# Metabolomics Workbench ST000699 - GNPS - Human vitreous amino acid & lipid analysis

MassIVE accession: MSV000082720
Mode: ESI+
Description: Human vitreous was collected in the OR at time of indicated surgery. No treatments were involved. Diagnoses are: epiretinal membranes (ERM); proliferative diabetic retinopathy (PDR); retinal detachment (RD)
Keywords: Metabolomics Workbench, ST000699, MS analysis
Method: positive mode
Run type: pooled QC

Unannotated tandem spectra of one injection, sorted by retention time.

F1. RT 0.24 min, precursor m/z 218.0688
strong (>30%): 98.970
medium (5-30%): 116.980 139.994 158.003 158.987 159.023
weak (<5%): 54.985 56.964 71.949 176.012 176.997 200.011 200.047 201.100

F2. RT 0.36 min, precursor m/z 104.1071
strong (>30%): 104.103
medium (5-30%): 58.065 60.080
weak (<5%): 56.052 59.075

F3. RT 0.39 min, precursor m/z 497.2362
strong (>30%): 136.940 316.920 497.235
medium (5-30%): 218.942 234.917 300.947 332.894 398.925
weak (<5%): 414.895

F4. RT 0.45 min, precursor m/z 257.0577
strong (>30%): 144.056 159.081 196.954
medium (5-30%): 91.053 91.063 107.053 131.049 131.082 141.067 163.080
weak (<5%): 114.892 114.909

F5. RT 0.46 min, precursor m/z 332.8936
strong (>30%): 136.939 234.917
medium (5-30%): 332.890

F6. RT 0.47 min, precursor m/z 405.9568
strong (>30%): 346.019 405.957
medium (5-30%): 284.021 302.030
weak (<5%): 105.070 115.123 194.029 196.040 198.015 214.051 240.032 258.038 285.997 361.961 368.000 388.179

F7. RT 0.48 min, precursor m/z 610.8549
strong (>30%): 136.940 218.934 234.914 288.880 316.912 316.928 332.901 355.083 392.910 404.210 414.893 425.137 510.949 512.890 550.905
medium (5-30%): 176.874 178.874 283.045 283.061 302.918 512.851 548.938

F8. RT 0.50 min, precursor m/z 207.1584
strong (>30%): 59.053 73.068 131.112 189.115
medium (5-30%): 91.057 103.056 131.102 161.134 189.164

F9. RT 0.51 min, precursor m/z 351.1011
strong (>30%): 351.099
medium (5-30%): 136.941 252.915 269.064 269.081 291.027 291.074 317.066 333.148
weak (<5%): 168.945 269.000 269.132

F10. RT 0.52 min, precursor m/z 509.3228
strong (>30%): 427.143 509.321
medium (5-30%): 123.091 425.135 426.142
weak (<5%): 136.940 219.180 303.098 427.112 447.129 451.231

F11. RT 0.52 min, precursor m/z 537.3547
strong (>30%): 537.353
medium (5-30%): 331.045 453.164 455.174
weak (<5%): 123.090 282.050 425.127 439.148 455.193 519.329

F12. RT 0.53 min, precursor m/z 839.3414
strong (>30%): 425.136 453.167
medium (5-30%): 839.339

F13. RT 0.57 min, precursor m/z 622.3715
strong (>30%): 219.174 387.181 415.213 622.371
medium (5-30%): 119.086 121.064 208.159 208.171 404.215 432.238 437.196 438.198 453.167 456.185
weak (<5%): 208.131 208.144 267.123 409.174 432.223 437.170 551.010 563.016

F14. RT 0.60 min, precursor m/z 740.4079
strong (>30%): 453.167
medium (5-30%): 454.171 455.168
weak (<5%): 740.413

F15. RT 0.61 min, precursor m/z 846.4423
strong (>30%): 415.212 432.239
medium (5-30%): 119.087 281.139 846.443
weak (<5%): 135.081 295.118 397.202

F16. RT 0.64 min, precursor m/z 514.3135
strong (>30%): 514.316
medium (5-30%): 100.113 119.085 415.215 454.166
weak (<5%): 83.088 124.992 135.083 185.014 186.020 233.049 234.051 237.149 260.066 277.079 278.077 281.133 380.116 453.160 472.175 497.346 497.357

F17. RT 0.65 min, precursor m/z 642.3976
strong (>30%): 228.198 415.212
medium (5-30%): 119.086 135.081 228.269 281.137 432.243 642.401
weak (<5%): 129.051 228.164 286.148 295.117 582.162

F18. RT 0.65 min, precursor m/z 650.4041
strong (>30%): 219.173 415.213 432.239 650.405
medium (5-30%): 119.088 135.080 236.147 236.174 281.131 415.237 437.200 453.163 453.184 454.173
weak (<5%): 105.068 199.144 236.128

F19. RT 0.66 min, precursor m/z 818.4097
strong (>30%): 415.212 432.239
medium (5-30%): 119.086 281.141 387.186 404.207 818.421
weak (<5%): 135.081 397.203

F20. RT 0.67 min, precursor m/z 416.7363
strong (>30%): 119.086 120.089
medium (5-30%): 135.081 136.085
weak (<5%): 91.055 92.058 107.085 117.070 118.075 133.065 282.141

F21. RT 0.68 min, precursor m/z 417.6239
strong (>30%): 119.086 120.090
medium (5-30%): 121.093 135.080 136.085
weak (<5%): 91.055 107.085 117.070 133.066 137.087 283.146

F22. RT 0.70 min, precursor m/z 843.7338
strong (>30%): 453.169
medium (5-30%): 415.221 416.223 437.199 455.163 456.166
weak (<5%): 429.187 429.286 429.307 433.240 454.173 457.167

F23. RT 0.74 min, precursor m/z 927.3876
strong (>30%): 513.179 867.358 927.389
medium (5-30%): 453.161
weak (<5%): 513.120 513.287

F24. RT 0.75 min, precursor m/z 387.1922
strong (>30%): 175.016 331.132 387.195
medium (5-30%): 231.081 275.066 314.125 370.185
weak (<5%): 83.050 227.042 313.119 369.196

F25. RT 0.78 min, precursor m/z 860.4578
strong (>30%): 429.225 446.253
medium (5-30%): 119.085 415.210 432.237 437.194 445.244 474.269 798.169 860.453
weak (<5%): 133.100 281.138

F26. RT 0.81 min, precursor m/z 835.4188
strong (>30%): 421.219 835.421
medium (5-30%): 437.192
weak (<5%): 287.144 439.230 453.167

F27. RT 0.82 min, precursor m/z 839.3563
strong (>30%): 425.146 453.166
medium (5-30%): 839.354
weak (<5%): 455.166

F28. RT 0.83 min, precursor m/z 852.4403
strong (>30%): 437.193 438.198

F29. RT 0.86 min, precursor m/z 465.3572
strong (>30%): 448.208
medium (5-30%): 354.189 405.231 429.341 447.352 465.362
weak (<5%): 69.046 165.031 166.032 298.127 349.101 353.187 361.240 392.135 392.151 404.997 411.320

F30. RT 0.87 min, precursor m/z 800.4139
strong (>30%): 369.183 415.211
medium (5-30%): 119.086 281.138 313.120 386.209 432.237 800.416
weak (<5%): 135.080

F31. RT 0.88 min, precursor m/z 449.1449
strong (>30%): 337.024 393.088 449.149
medium (5-30%): 260.993
weak (<5%): 57.074 83.051 147.117 391.163

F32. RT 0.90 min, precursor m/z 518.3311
strong (>30%): 119.085 184.073 415.211 501.285
medium (5-30%): 135.080 281.136 356.288 357.286
weak (<5%): 103.086 129.054 133.064 147.063 165.074 295.115 297.130 327.252 328.252 329.261 357.239 416.220 500.309

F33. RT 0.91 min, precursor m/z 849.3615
strong (>30%): 435.156
medium (5-30%): 416.211 417.220 437.195 453.167
weak (<5%): 418.225

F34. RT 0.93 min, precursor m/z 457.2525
strong (>30%): 59.063 457.252
medium (5-30%): 161.132 198.992 337.202 397.123 423.246 440.263
weak (<5%): 58.887 88.113 119.089 133.101 180.979 180.994 311.114 355.212 376.324 396.932 397.223 404.320 415.127 440.332

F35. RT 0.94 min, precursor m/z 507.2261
strong (>30%): 331.129 451.168
medium (5-30%): 111.090 227.123 339.251 377.102 395.105 425.148 433.148 451.231 472.347
weak (<5%): 119.090 175.015 343.162 433.168

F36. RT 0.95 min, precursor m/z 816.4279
strong (>30%): 251.130 385.201 415.211 432.238 439.246 474.289
medium (5-30%): 119.087 133.065 135.082 261.113 263.124 263.139 281.139 305.178 397.200 402.229 419.183 439.271 456.266 457.258 474.315 816.422

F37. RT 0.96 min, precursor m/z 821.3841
strong (>30%): 407.182 437.195 453.167 821.385
medium (5-30%): 479.242
weak (<5%): 407.132 419.202 423.146 423.163

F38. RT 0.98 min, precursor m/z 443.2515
strong (>30%): 59.062 443.253
medium (5-30%): 389.347
weak (<5%): 119.085 198.962 258.880 322.995 357.022 360.942 378.972 407.355 425.357

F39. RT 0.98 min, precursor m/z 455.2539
strong (>30%): 455.254
medium (5-30%): 59.063
weak (<5%): 119.088 395.208

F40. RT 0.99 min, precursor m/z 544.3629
strong (>30%): 355.284 383.317
medium (5-30%): 88.112 127.110 155.142 184.072 185.076 327.246 327.263 526.316
weak (<5%): 88.076 102.129 104.106 119.085 186.079 438.192 471.118 527.390 542.590

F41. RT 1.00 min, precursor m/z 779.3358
strong (>30%): 365.135 437.193
medium (5-30%): 381.120 437.155 779.346
weak (<5%): 435.171 436.162 453.161 479.246 481.208

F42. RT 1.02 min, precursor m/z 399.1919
strong (>30%): 119.085 256.963 338.966 343.132 399.196
medium (5-30%): 135.081 175.017 175.064 199.076 227.045 235.152 265.131 283.116 287.069 339.220 356.975
weak (<5%): 133.069 159.118 214.949 237.162 299.162 313.133

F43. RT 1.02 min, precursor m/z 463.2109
strong (>30%): 463.213
medium (5-30%): 59.062 227.024 381.104 381.121 403.130 422.193 433.190 446.126
weak (<5%): 298.950 342.979 359.198 403.058 444.985 445.317

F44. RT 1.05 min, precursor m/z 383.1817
strong (>30%): 119.084 133.061 231.106 249.117 322.984 339.000 348.299
medium (5-30%): 57.071 59.064 95.085 129.076 130.933 171.152 233.119 262.983 330.249 366.289

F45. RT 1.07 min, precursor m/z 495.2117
strong (>30%): 184.072 495.214
medium (5-30%): 104.107 185.077 477.315
weak (<5%): 86.096 105.110 124.999 312.263 374.937 392.945 435.145 435.165 478.358

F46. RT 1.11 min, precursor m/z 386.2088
strong (>30%): 215.143 313.119 386.206
medium (5-30%): 57.073 145.103 157.100 159.079 173.131 183.114 187.111 201.128 219.136 369.177 369.206
weak (<5%): 119.086 131.082 159.116 173.095 257.054 327.086 368.189 369.262

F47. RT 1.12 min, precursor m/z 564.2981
strong (>30%): 505.232 564.303
medium (5-30%): 119.085 146.979 279.128 413.193 444.001 486.305 504.310 529.252 547.246 547.278
weak (<5%): 59.073 104.111 168.124 380.004 505.138 505.323

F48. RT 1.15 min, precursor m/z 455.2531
strong (>30%): 59.063 455.257

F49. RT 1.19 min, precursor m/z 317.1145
strong (>30%): 256.963 282.251 317.116
medium (5-30%): 98.978 196.941 214.948 246.222 264.237 274.978 300.266
weak (<5%): 67.056 166.162 196.959 236.248

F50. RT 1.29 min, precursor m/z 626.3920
strong (>30%): 568.337
medium (5-30%): 184.072 461.202 550.325
weak (<5%): 503.182 507.240 510.279 544.333 564.303 566.295 566.325 574.298 591.461

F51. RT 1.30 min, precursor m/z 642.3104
strong (>30%): 582.282 642.304
medium (5-30%): 343.193 523.210 526.259
weak (<5%): 104.107 162.943 282.034 296.054 459.278 463.196 467.186 467.197 477.193 479.189 542.323 598.284 640.259 640.282

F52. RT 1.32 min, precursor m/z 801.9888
strong (>30%): 483.247 542.319
medium (5-30%): 104.106 520.352 543.325 544.333 802.001
weak (<5%): 520.337 551.312

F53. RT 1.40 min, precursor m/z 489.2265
strong (>30%): 59.063 327.252 489.226
medium (5-30%): 119.087 165.092 328.253 328.273 356.289 416.206 472.285
weak (<5%): 57.077 105.071 135.080 136.078 338.986 392.350

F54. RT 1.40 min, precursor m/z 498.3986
strong (>30%): 184.073 185.076 186.078
medium (5-30%): 327.201 480.338 481.376
weak (<5%): 86.098 125.000 133.086

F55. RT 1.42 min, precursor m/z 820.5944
strong (>30%): 820.599
medium (5-30%): 518.320 542.319 635.381
weak (<5%): 89.060 133.086 177.112 309.188 459.248 483.247 803.571

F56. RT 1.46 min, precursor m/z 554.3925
strong (>30%): 184.073 496.339
medium (5-30%): 554.390
weak (<5%): 478.329

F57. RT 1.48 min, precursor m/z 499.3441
strong (>30%): 499.346
medium (5-30%): 184.072 185.077 186.077 187.081
weak (<5%): 59.063 87.099 104.107 105.111 124.999 127.004 327.261 333.892 366.008 439.220 463.376 479.332 480.331 481.350 481.381 482.379 496.340

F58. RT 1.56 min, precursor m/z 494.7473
strong (>30%): 184.070 459.381 476.381
medium (5-30%): 104.107 228.997 435.158 440.386 441.348 477.349 478.331

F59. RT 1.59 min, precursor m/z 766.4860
strong (>30%): 459.246 518.320 519.324
medium (5-30%): 460.251 766.487
weak (<5%): 104.107 496.337 535.301

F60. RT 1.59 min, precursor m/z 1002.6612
strong (>30%): 991.671 1002.657
medium (5-30%): 496.339 518.322
weak (<5%): 459.245 478.323 510.360 534.295

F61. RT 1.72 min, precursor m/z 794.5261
strong (>30%): 518.313 522.357 544.337 545.338 794.517
medium (5-30%): 184.072 437.195 459.242 485.270 486.265 523.362 540.302 560.298 631.162 734.263
weak (<5%): 104.105 352.247 496.334 553.215 620.325 631.181 762.977

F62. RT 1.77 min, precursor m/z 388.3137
strong (>30%): 59.063 388.319
medium (5-30%): 129.054 371.246 371.323
weak (<5%): 147.063 353.318

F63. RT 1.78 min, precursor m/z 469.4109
strong (>30%): 283.177 284.180 452.370
medium (5-30%): 89.061 90.063 133.088 134.090 177.114 178.115 240.156 415.356 433.368
weak (<5%): 195.124 222.146 239.152 258.242 291.233 397.358 405.374 409.230 451.381 451.397
